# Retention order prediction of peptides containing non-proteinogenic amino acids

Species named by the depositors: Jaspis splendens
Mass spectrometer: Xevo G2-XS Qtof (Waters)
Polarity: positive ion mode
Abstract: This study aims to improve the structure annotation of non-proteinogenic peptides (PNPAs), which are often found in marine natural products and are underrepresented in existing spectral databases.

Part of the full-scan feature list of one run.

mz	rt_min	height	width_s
117.941	13.44	5.9e2	1
263.863	13.44	3.7e2	1
158.976	13.44	2.8e2	1
107.947	13.44	2.6e2	2
145.943	13.44	5.8e2	1
182.960	13.44	5.0e2	1
182.987	13.44	3.1e2	1
235.869	13.44	2.6e2	1
159.969	13.44	5.2e2	2
246.862	13.44	2.4e2	1
114.971	13.45	2.8e2	1
108.961	13.45	2.3e2	1
235.874	13.45	3.0e2	1
96.968	13.45	4.9e2	1
130.967	13.45	4.6e2	1
258.882	13.46	3.1e2	2
182.962	13.46	3.3e2	1
159.971	13.47	4.2e2	1
142.963	13.47	4.9e2	3
139.962	13.47	4.9e2	1
74.955	13.47	3.1e2	1
107.950	13.47	2.5e2	5
155.002	13.48	2.3e2	1
221.083	13.48	4.3e2	1
241.882	13.48	3.4e2	2
159.962	13.49	3.8e2	1
97.979	13.49	2.9e2	0
114.969	13.49	2.4e2	5
132.958	13.49	3.7e2	1
154.968	13.49	3.7e2	2
263.866	13.52	2.9e2	2
182.961	13.53	4.7e2	1
130.962	13.53	4.2e2	2
145.958	13.53	2.3e2	2
139.964	13.53	5.1e2	3
89.511	13.53	2.5e2	1
130.968	13.53	6.1e2	1
241.885	13.53	2.7e2	1
89.937	13.53	2.7e2	0
221.084	13.54	5.0e2	1
142.959	13.54	3.9e2	2
154.964	13.54	3.2e2	1
246.864	13.54	3.0e2	1
142.955	13.55	3.6e2	1
132.957	13.55	3.6e2	1
131.929	13.55	2.8e2	2
246.860	13.55	2.9e2	1
142.964	13.55	3.9e2	1
89.939	13.56	3.0e2	2
139.964	13.56	4.7e2	2
143.967	13.56	2.3e2	1
263.864	13.57	3.2e2	1
99.970	13.57	2.3e2	2
163.943	13.57	5.2e2	1
107.949	13.58	3.1e2	0
221.084	13.58	5.0e2	2
100.929	13.58	4.3e2	1
258.885	13.58	3.3e2	1
96.968	13.58	3.1e2	1
154.967	13.58	4.5e2	2
143.958	13.59	5.1e2	2
135.942	13.59	5.6e2	1
241.884	13.59	3.8e2	1
221.088	13.59	5.9e2	2
139.959	13.60	3.5e2	2
142.957	13.60	2.9e2	1
258.890	13.60	2.8e2	1
221.080	13.61	3.5e2	2
74.952	13.61	3.0e2	1
182.959	13.61	3.8e2	3
100.936	13.61	4.0e2	1
132.957	13.61	2.8e2	2
100.930	13.62	4.7e2	1
159.965	13.62	3.9e2	1
128.950	13.62	3.7e2	2
114.972	13.62	2.6e2	1
262.860	13.63	2.3e2	1
241.884	13.63	3.2e2	2
142.961	13.63	5.7e2	4
155.986	13.63	2.5e2	1
143.939	13.63	2.4e2	1
163.938	13.63	6.1e2	1
154.969	13.63	2.8e2	3
182.965	13.63	2.9e2	3
263.866	13.64	3.1e2	1
130.964	13.64	2.7e2	2
113.969	13.64	2.7e2	1
97.977	13.64	4.2e2	1
221.086	13.65	5.2e2	1
145.952	13.65	2.6e2	1
246.863	13.65	2.3e2	1
223.077	13.65	2.7e2	1
74.951	13.66	2.9e2	1
263.864	13.66	3.9e2	1
74.954	13.66	3.5e2	1
132.958	13.66	3.4e2	3
99.969	13.66	2.7e2	1
128.951	13.67	3.0e2	1
159.968	13.67	4.7e2	7
139.962	13.67	4.0e2	5
89.939	13.67	2.7e2	1
182.965	13.67	3.9e2	1
143.956	13.68	4.0e2	1
96.960	13.69	3.8e2	2
100.938	13.69	3.4e2	1
186.952	13.69	4.7e2	2
142.961	13.69	4.6e2	4
146.941	13.69	4.2e2	1
155.005	13.70	2.3e2	1
163.939	13.70	5.7e2	1
221.088	13.70	4.9e2	1
186.964	13.70	3.1e2	1
246.863	13.70	2.8e2	1
143.958	13.70	5.4e2	4
132.956	13.71	4.4e2	1
246.859	13.71	2.9e2	2
116.948	13.71	2.8e2	1
128.950	13.71	2.7e2	2
154.966	13.71	3.3e2	3
108.960	13.71	2.9e2	0
99.966	13.72	2.6e2	1
158.973	13.72	2.3e2	1
131.950	13.72	2.3e2	1
131.930	13.72	2.7e2	3
159.965	13.73	4.3e2	2
246.863	13.73	3.4e2	0
163.936	13.74	4.2e2	4
130.967	13.74	3.0e2	2
241.884	13.74	2.5e2	1
163.943	13.74	5.4e2	1
139.970	13.74	3.4e2	1
74.958	13.74	2.3e2	2
182.960	13.75	3.7e2	1
246.861	13.75	2.8e2	1
131.947	13.75	2.4e2	1
221.082	13.75	5.9e2	1
186.956	13.76	5.6e2	2
158.966	13.76	5.7e2	1
163.940	13.76	4.5e2	3
142.966	13.76	3.8e2	1
139.959	13.76	2.6e2	1
182.952	13.77	2.7e2	1
116.106	13.77	2.6e2	1
158.963	13.77	5.7e2	1
135.941	13.77	4.5e2	1
241.886	13.77	3.9e2	1
74.952	13.78	4.7e2	1
143.956	13.78	4.5e2	1
159.968	13.78	4.9e2	2
142.961	13.78	4.4e2	2
154.967	13.78	3.8e2	2
96.959	13.79	3.9e2	2
182.961	13.80	2.9e2	2
107.948	13.80	2.6e2	0
128.950	13.80	2.6e2	1
130.965	13.80	2.5e2	1
221.095	13.80	3.2e2	1
132.956	13.80	2.8e2	1
221.083	13.80	4.4e2	2
163.943	13.80	4.3e2	1
159.974	13.80	2.8e2	1
159.966	13.81	4.4e2	1
143.957	13.81	4.2e2	4
116.953	13.81	2.4e2	0
139.964	13.81	3.7e2	1
163.937	13.82	3.9e2	1
159.970	13.82	5.2e2	1
241.887	13.82	2.6e2	1
158.970	13.82	2.5e2	2
246.859	13.82	2.6e2	1
139.961	13.82	3.9e2	1
142.966	13.82	2.7e2	1
143.961	13.83	3.4e2	1
131.929	13.83	3.2e2	4
95.973	13.83	2.4e2	1
182.959	13.83	2.4e2	1
186.955	13.84	5.6e2	4
139.968	13.84	3.9e2	2
142.957	13.84	3.5e2	0
74.953	13.84	3.4e2	1
221.087	13.84	5.4e2	1
74.956	13.85	3.4e2	2
96.962	13.85	3.2e2	4
139.964	13.86	4.1e2	2
182.962	13.86	2.9e2	1
158.963	13.86	5.7e2	1
143.960	13.87	4.4e2	1
263.865	13.87	3.1e2	1
142.955	13.87	2.3e2	1
142.960	13.87	4.9e2	2
116.948	13.88	2.7e2	1
241.881	13.88	2.5e2	1
146.930	13.88	2.4e2	1
163.938	13.88	4.7e2	1
132.957	13.89	3.5e2	7
182.961	13.89	3.3e2	1
159.968	13.89	4.2e2	1
131.929	13.89	2.8e2	2
186.956	13.91	5.3e2	3
139.965	13.91	4.4e2	1
74.951	13.91	2.4e2	1
158.958	13.91	5.8e2	1
96.963	13.91	3.4e2	1
132.962	13.91	2.7e2	2
145.957	13.91	2.5e2	1
221.086	13.93	4.8e2	2
182.962	13.93	2.9e2	1
117.944	13.93	2.5e2	1
263.867	13.93	2.4e2	1
145.935	13.94	5.7e2	0
159.969	13.94	2.9e2	1
89.937	13.94	2.4e2	1
132.954	13.95	3.1e2	0
221.084	13.95	5.0e2	3
142.960	13.95	3.6e2	1
135.942	13.95	4.0e2	1
117.942	13.96	3.5e2	1
241.880	13.96	2.9e2	1
135.950	13.96	3.9e2	1
116.109	13.97	2.6e2	1
128.950	13.97	2.5e2	1
143.958	13.97	4.1e2	4
163.938	13.98	5.8e2	2
263.863	13.98	2.5e2	1
154.965	13.98	2.4e2	2
130.964	13.98	2.3e2	1
96.962	13.98	4.0e2	1
142.958	13.98	3.0e2	2
139.961	13.98	2.8e2	1
241.884	13.98	2.6e2	2
113.968	13.99	2.6e2	1
186.951	14.00	3.4e2	1
116.108	14.00	2.5e2	2
139.966	14.00	3.5e2	1
143.962	14.00	3.2e2	2
96.959	14.00	3.8e2	1
130.965	14.00	2.3e2	1
263.868	14.01	3.2e2	1
159.969	14.01	2.8e2	1
142.962	14.01	3.1e2	1
113.963	14.01	5.0e2	2
96.961	14.01	4.2e2	3
132.959	14.01	3.2e2	2
143.957	14.01	3.4e2	4
186.957	14.04	4.5e2	2
159.967	14.04	3.9e2	2
241.883	14.05	2.7e2	3
74.952	14.05	3.2e2	1
97.977	14.05	3.2e2	2
221.087	14.06	5.8e2	3
132.955	14.06	2.8e2	2
130.963	14.06	2.3e2	1
154.969	14.06	2.3e2	1
113.964	14.06	4.6e2	2
221.085	14.07	5.4e2	2
128.948	14.07	3.4e2	1
139.968	14.07	4.2e2	1
186.954	14.07	5.7e2	3
107.950	14.08	2.5e2	1
96.958	14.08	2.5e2	1
89.938	14.08	2.6e2	3
99.974	14.09	2.3e2	1
128.950	14.09	2.9e2	2
100.932	14.10	5.7e2	3
159.974	14.10	2.7e2	1
139.963	14.11	3.6e2	1
221.092	14.11	3.1e2	1
146.937	14.11	6.0e2	1
159.967	14.11	2.6e2	3
100.929	14.11	3.4e2	2
154.998	14.11	2.4e2	0
116.108	14.11	2.5e2	1
182.959	14.12	2.4e2	1
186.954	14.12	5.4e2	1
139.961	14.12	3.3e2	1
130.966	14.12	2.6e2	1
163.938	14.14	5.0e2	1
159.970	14.14	2.3e2	1
143.962	14.15	3.1e2	1
154.966	14.15	2.3e2	1
195.916	14.15	2.8e2	1
182.968	14.16	3.0e2	1
143.956	14.16	3.2e2	1
128.955	14.16	2.9e2	1
241.885	14.16	2.4e2	0
97.977	14.17	2.8e2	1
139.962	14.17	3.1e2	2
163.940	14.18	6.0e2	2
158.970	14.18	4.0e2	1
143.958	14.19	3.8e2	1
117.944	14.19	3.6e2	1
131.930	14.19	2.4e2	2
182.960	14.19	2.4e2	2
74.953	14.19	2.6e2	1
128.949	14.20	3.1e2	3
89.939	14.20	3.0e2	2
143.957	14.20	3.3e2	1
146.936	14.21	5.0e2	1
107.950	14.21	3.1e2	3
143.959	14.22	5.3e2	1
130.968	14.22	2.5e2	1
89.939	14.23	2.7e2	0
146.940	14.23	5.2e2	1
146.936	14.23	2.9e2	1
97.973	14.24	4.0e2	1
107.953	14.24	2.4e2	1
186.951	14.24	3.4e2	1
221.090	14.24	3.3e2	2
182.961	14.24	2.8e2	2
97.978	14.25	3.5e2	1
135.942	14.25	5.6e2	1
100.928	14.26	2.7e2	2
221.085	14.26	5.0e2	1
143.959	14.26	3.7e2	2
262.859	14.26	2.6e2	0
107.949	14.27	2.3e2	1
96.966	14.27	3.7e2	1
221.078	14.27	3.3e2	1
128.950	14.27	3.5e2	4
143.957	14.27	2.8e2	0
146.935	14.28	5.0e2	3
159.970	14.28	2.3e2	1
241.885	14.29	3.1e2	1
163.948	14.29	3.9e2	2
159.962	14.29	2.5e2	0
128.959	14.29	2.3e2	1
130.965	14.30	3.0e2	1
100.933	14.30	3.3e2	1
221.081	14.30	3.9e2	2
149.961	14.30	2.9e2	0
155.991	14.31	3.2e2	1
143.957	14.32	3.2e2	3
146.936	14.32	4.6e2	1
159.967	14.32	3.2e2	2
116.104	14.32	2.6e2	1
145.948	14.32	3.0e2	1
132.959	14.33	3.1e2	1
128.948	14.33	2.4e2	1
117.940	14.33	4.3e2	1
221.081	14.34	4.8e2	2
128.951	14.34	3.7e2	1
130.968	14.34	2.7e2	1
113.971	14.34	2.3e2	1
143.962	14.35	4.9e2	1
163.937	14.35	5.7e2	1
100.933	14.36	3.6e2	1
155.985	14.36	2.3e2	1
113.963	14.36	3.0e2	2
182.959	14.36	2.4e2	1
146.936	14.36	4.0e2	1
89.940	14.37	2.6e2	4
221.081	14.37	3.4e2	1
163.947	14.37	4.5e2	1
128.955	14.38	2.8e2	1
182.962	14.38	2.7e2	1
107.950	14.38	2.3e2	2
100.934	14.38	3.1e2	0
113.963	14.39	2.8e2	2
96.961	14.39	5.6e2	3
100.935	14.40	2.6e2	1
145.952	14.41	2.5e2	1
146.938	14.42	3.6e2	0
135.956	14.42	2.4e2	1
100.930	14.42	3.1e2	1
128.950	14.43	3.5e2	1
97.971	14.43	4.9e2	2
159.966	14.43	2.7e2	1
145.956	14.43	2.4e2	1
223.073	14.43	2.5e2	1
130.965	14.44	2.5e2	1
116.105	14.44	2.4e2	2
114.976	14.45	2.3e2	1
100.931	14.45	2.8e2	1
146.935	14.45	3.2e2	2
163.937	14.46	4.0e2	1
96.958	14.46	3.8e2	1
221.080	14.47	3.9e2	2
99.969	14.48	2.3e2	1
143.958	14.48	3.1e2	1
155.985	14.49	2.4e2	1
163.940	14.49	5.2e2	1
97.977	14.49	2.4e2	0
143.962	14.49	2.6e2	1
241.887	14.49	2.7e2	1
139.961	14.49	2.3e2	1
142.963	14.50	2.8e2	1
118.945	14.50	5.4e2	1
128.950	14.50	4.2e2	2
130.967	14.50	2.4e2	1
143.954	14.51	3.3e2	2
131.927	14.51	2.3e2	0
97.976	14.51	2.6e2	1
159.970	14.51	2.6e2	2
155.986	14.51	2.8e2	2
100.929	14.52	2.3e2	0
182.962	14.52	2.3e2	1
113.962	14.52	2.5e2	2
145.944	14.52	2.7e2	1
89.940	14.52	2.5e2	3
146.937	14.53	2.6e2	1
